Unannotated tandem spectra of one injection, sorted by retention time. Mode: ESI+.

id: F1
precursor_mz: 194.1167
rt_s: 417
99.985,8
108.992,10
120.079,13
128.985,7
130.999,7
133.032,5
135.001,7
135.040,11
149.100,5
152.088,6
152.971,7
155.091,5
165.006,7
167.035,6
176.037,9
183.039,4
192.009,10
194.119,100

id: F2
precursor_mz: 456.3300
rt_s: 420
85.024,9
104.100,5
107.084,8
128.034,5
135.118,11
159.118,5
173.128,6
184.070,7
259.203,15
274.145,5
295.212,6
306.946,6
371.654,6
386.985,5
395.289,6
407.698,5
450.031,6
456.331,100

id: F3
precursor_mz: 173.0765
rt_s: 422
100.943,9
117.025,12
131.029,27
131.928,7
149.938,9
150.011,28
155.975,5
161.006,9
169.948,7
173.077,100

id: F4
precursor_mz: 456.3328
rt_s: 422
85.026,8
123.116,10
139.007,9
153.003,10
167.109,11
214.120,9
270.020,11
278.209,8
290.954,8
297.089,10
343.285,9
345.981,8
349.223,9
380.985,8
386.956,12
390.002,8
392.731,10
456.335,100

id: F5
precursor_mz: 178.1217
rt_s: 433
97.990,10
98.974,11
105.034,10
115.958,8
116.986,14
119.048,14
129.980,12
130.980,11
131.002,8
135.920,5
149.032,8
154.963,8
162.020,10
178.125,100

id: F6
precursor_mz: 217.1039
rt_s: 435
130.999,7
133.932,11
141.001,10
146.997,7
157.047,7
174.984,9
176.974,8
182.019,9
185.104,10
190.959,7
193.001,6
194.109,9
194.979,7
195.017,8
197.994,7
205.064,9
207.033,8
217.103,100

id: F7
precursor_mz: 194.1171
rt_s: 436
89.059,25
116.997,4
120.084,4
124.118,8
129.009,6
133.090,7
135.047,11
136.085,5
159.019,5
160.977,7
163.046,5
170.003,8
170.175,18
170.986,4
174.958,6
177.027,5
178.019,5
194.119,100

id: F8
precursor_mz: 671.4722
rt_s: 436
86.094,4
129.102,29
186.121,33
187.129,5
211.204,2
225.132,2
239.995,2
265.055,3
299.208,8
307.239,3
314.233,3
453.345,6
454.339,2
538.433,5
548.428,2
566.424,20
567.432,3
671.469,100

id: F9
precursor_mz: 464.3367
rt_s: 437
81.070,5
85.027,20
108.964,6
119.087,7
121.060,5
135.120,8
156.089,5
184.071,6
189.163,9
327.138,5
399.217,6
430.308,6
445.342,6
446.342,8
447.317,6
462.320,15
462.363,5
464.335,100

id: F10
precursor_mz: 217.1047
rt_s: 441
97.989,8
116.983,9
133.931,7
133.956,7
134.961,6
158.001,6
158.076,4
159.006,8
166.999,5
174.950,4
176.976,6
179.064,12
184.017,24
185.075,17
194.991,6
199.164,9
217.105,100

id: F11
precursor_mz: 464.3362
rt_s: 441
97.101,14
142.018,10
143.081,6
184.070,18
213.148,7
223.060,8
239.031,6
266.914,7
337.126,6
353.048,6
360.236,11
389.264,9
420.198,6
446.322,9
451.221,6
462.265,7
462.308,14
464.336,100

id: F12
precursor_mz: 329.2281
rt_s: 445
126.032,7
130.086,6
136.119,6
154.939,5
185.125,6
198.076,6
227.990,10
230.003,6
240.980,9
259.019,7
279.001,6
286.005,6
288.958,6
300.140,6
310.194,7
315.661,7
327.126,7
329.228,100

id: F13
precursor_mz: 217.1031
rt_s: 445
121.099,4
134.880,2
135.925,5
155.975,6
156.099,3
166.112,5
170.979,11
171.060,4
174.951,3
174.978,5
176.002,5
187.103,4
193.008,8
197.043,5
213.076,6
217.104,100

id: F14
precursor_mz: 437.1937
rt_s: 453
81.071,2
110.067,2
144.105,3
170.948,3
181.022,3
192.021,2
193.017,2
205.055,3
222.080,2
225.124,2
276.040,3
320.997,3
329.843,2
339.222,3
344.029,3
346.116,4
434.718,3
437.193,100

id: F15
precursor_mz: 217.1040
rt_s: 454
99.079,7
122.021,7
128.993,8
133.928,21
156.970,5
157.103,6
167.957,6
174.989,12
175.964,3
175.990,6
189.053,5
192.990,7
193.992,4
194.977,4
196.075,6
217.103,100

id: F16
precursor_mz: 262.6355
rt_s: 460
95.087,14
104.107,10
118.924,9
127.088,11
136.036,8
157.979,9
165.972,12
180.088,10
196.957,9
204.007,18
205.104,8
216.114,12
220.946,8
233.043,8
245.130,10
255.998,11
260.767,10
261.126,100

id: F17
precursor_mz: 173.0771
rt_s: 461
125.959,8
128.938,7
132.101,8
133.918,11
143.965,15
153.958,10
169.000,8
173.077,100

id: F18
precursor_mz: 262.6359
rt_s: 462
88.047,16
89.057,11
116.963,9
117.987,9
131.049,8
151.043,12
173.967,10
179.018,10
179.080,9
200.955,14
209.009,16
221.123,13
222.013,9
231.141,19
246.076,10
249.061,15
259.950,14
261.126,100

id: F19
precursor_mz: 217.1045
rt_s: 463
91.024,5
110.017,6
133.930,11
134.927,4
149.011,4
158.015,5
174.989,5
175.899,6
176.981,8
182.092,5
186.101,3
191.996,5
192.964,10
193.955,3
193.975,5
200.069,3
217.104,100

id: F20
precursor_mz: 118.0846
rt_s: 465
76.931,13
104.937,6
118.085,100

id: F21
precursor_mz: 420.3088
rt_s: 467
85.029,10
93.071,9
124.116,6
133.100,7
136.932,7
184.071,8
210.969,7
225.125,8
250.106,6
267.083,7
293.172,6
316.966,6
359.217,23
363.195,6
389.018,6
418.162,7
418.288,13
420.310,100

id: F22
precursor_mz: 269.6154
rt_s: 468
118.919,58
125.093,15
135.046,16
135.079,28
136.932,100
140.921,22
154.939,94
161.959,14
172.953,15
185.006,21
188.985,14
192.936,20
192.959,39
195.064,15
210.963,46
215.938,16
223.076,15
229.008,14

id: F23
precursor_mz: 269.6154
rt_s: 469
98.973,83
122.912,41
123.119,34
136.933,100
140.914,30
159.113,41
176.046,36
184.067,36
193.911,30
209.059,40
210.965,43
212.065,36
214.859,29
231.898,40
233.068,31
245.062,33
245.090,33
265.980,46

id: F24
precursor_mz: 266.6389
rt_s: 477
81.071,70
88.037,40
93.068,56
104.095,75
106.046,53
109.103,40
112.992,54
135.079,53
160.987,44
168.045,58
184.072,100
194.965,54
211.974,56
216.973,46
222.983,49
223.943,58
225.998,65
258.138,91

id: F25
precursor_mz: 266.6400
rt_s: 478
104.105,45
135.003,53
135.113,48
136.932,79
158.038,50
168.050,100
174.899,50
184.053,43
184.070,67
200.974,57
210.976,66
225.820,50
237.121,55
240.934,53
245.962,71
245.994,48
258.060,88
258.147,72

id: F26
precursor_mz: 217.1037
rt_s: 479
83.021,8
132.958,6
158.079,5
174.967,5
174.992,6
177.019,6
191.970,6
199.107,9
217.105,100

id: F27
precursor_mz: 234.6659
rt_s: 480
95.084,56
109.100,23
127.030,100
129.027,65
141.127,44
146.917,15
166.121,23
172.029,26
172.937,26
186.108,43
192.945,18
211.991,24
212.960,20
215.881,24
221.118,34
230.096,58
231.096,30
233.125,33

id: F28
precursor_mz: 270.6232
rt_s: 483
118.919,57
119.013,13
136.931,100
146.924,10
154.940,31
165.021,16
172.957,31
190.968,10
192.955,15
201.046,11
210.966,22
228.985,25
229.985,11
240.096,28
245.081,25
250.081,9
254.010,15
267.997,9

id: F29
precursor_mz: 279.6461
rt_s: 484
104.103,7
118.922,9
124.999,17
136.929,48
139.030,8
154.941,9
172.945,12
180.955,14
181.025,15
184.074,38
185.078,10
192.952,15
209.097,9
210.969,21
213.949,8
228.934,8
240.096,100
269.992,10

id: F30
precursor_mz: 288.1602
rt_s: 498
104.103,49
112.993,10
118.882,10
118.918,18
124.999,48
136.934,20
166.054,16
180.958,20
181.024,25
184.073,92
203.977,13
240.099,100
241.099,21
263.154,12
268.150,95
269.173,16
277.154,73
288.164,24

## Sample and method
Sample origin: Mus musculus
Instrument: maXis
Project: CalTech murine model autism study
Keywords: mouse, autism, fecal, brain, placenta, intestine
